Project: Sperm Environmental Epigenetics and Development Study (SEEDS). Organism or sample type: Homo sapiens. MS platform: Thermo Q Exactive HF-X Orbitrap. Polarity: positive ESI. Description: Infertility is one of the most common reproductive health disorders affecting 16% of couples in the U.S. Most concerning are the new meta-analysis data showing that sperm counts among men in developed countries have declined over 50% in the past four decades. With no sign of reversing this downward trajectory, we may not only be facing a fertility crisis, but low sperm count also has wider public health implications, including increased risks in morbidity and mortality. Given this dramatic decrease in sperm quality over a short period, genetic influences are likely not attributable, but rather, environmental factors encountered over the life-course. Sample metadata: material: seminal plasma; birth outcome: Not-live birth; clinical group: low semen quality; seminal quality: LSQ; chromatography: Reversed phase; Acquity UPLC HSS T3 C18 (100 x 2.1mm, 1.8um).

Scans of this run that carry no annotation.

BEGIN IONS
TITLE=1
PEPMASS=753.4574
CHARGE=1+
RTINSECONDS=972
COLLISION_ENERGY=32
166.985 7
182.951 10
183.951 6
184.950 100
313.273 24
387.202 6
405.214 6
423.179 22
END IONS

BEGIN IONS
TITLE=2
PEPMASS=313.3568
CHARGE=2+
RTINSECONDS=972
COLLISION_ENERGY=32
57.034 29
57.070 100
60.905 10
62.554 11
67.054 24
69.069 20
71.086 76
81.070 36
83.085 24
85.101 67
89.059 12
95.085 52
97.101 21
99.116 14
103.075 16
109.101 38
123.116 23
137.132 13
150.278 12
239.236 21
257.249 37
302.794 14
END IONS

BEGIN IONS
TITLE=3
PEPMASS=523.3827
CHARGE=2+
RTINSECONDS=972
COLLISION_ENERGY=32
81.070 16
83.085 15
85.101 20
95.086 28
109.102 16
123.116 13
146.974 13
164.985 14
239.236 29
309.153 11
310.170 25
311.168 62
313.273 100
329.178 27
357.747 17
358.247 13
385.205 35
402.220 22
403.214 55
459.240 15
477.257 15
623.441 10
END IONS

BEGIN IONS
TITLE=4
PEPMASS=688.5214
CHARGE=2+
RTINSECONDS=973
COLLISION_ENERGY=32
95.086 21
109.102 10
146.974 7
164.984 13
239.238 27
311.168 28
313.274 100
313.352 9
314.279 12
329.179 35
357.746 18
358.243 31
358.743 7
385.204 34
402.218 11
403.216 45
459.247 12
477.250 15
623.438 8
641.441 8
697.463 13
715.479 11
END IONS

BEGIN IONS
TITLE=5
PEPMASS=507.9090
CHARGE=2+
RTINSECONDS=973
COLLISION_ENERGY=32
71.085 11
80.948 32
82.945 38
95.086 12
104.039 12
104.107 37
123.025 6
176.923 16
178.902 19
207.071 19
223.154 32
223.656 8
313.277 18
333.248 6
342.269 100
342.770 45
343.268 22
353.264 27
354.274 6
371.263 70
372.268 17
447.219 7
END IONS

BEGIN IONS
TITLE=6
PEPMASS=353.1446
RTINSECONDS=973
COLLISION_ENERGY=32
218.001 100
342.128 95
END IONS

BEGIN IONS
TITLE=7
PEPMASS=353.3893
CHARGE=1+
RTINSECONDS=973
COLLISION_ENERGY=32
78.964 74
181.000 80
255.069 82
258.303 84
302.785 100
END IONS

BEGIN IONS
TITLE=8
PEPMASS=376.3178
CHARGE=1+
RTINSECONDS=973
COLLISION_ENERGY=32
295.969 1
296.949 2
312.178 2
330.178 6
348.419 2
376.321 100
END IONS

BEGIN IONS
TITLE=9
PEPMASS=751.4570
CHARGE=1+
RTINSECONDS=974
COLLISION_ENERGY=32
80.948 52
112.873 27
146.081 28
164.143 33
164.982 35
181.950 36
182.951 100
219.094 28
313.277 44
321.073 31
415.799 29
421.174 38
END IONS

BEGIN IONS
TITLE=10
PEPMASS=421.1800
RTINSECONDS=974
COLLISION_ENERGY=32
80.948 5
90.976 6
107.049 5
146.975 5
149.059 4
164.985 9
181.953 5
182.951 100
313.273 10
353.266 10
389.198 5
END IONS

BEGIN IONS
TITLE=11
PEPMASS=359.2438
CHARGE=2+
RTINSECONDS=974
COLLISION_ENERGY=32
57.071 45
71.086 41
80.948 54
81.070 51
95.085 57
109.102 69
121.013 43
197.080 43
313.204 100
405.213 51
491.889 48
END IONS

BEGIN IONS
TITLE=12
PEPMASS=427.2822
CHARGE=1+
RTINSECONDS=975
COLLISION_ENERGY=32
57.070 2
86.096 2
106.100 1
180.957 2
184.075 3
265.972 2
302.801 2
324.328 3
427.282 100
END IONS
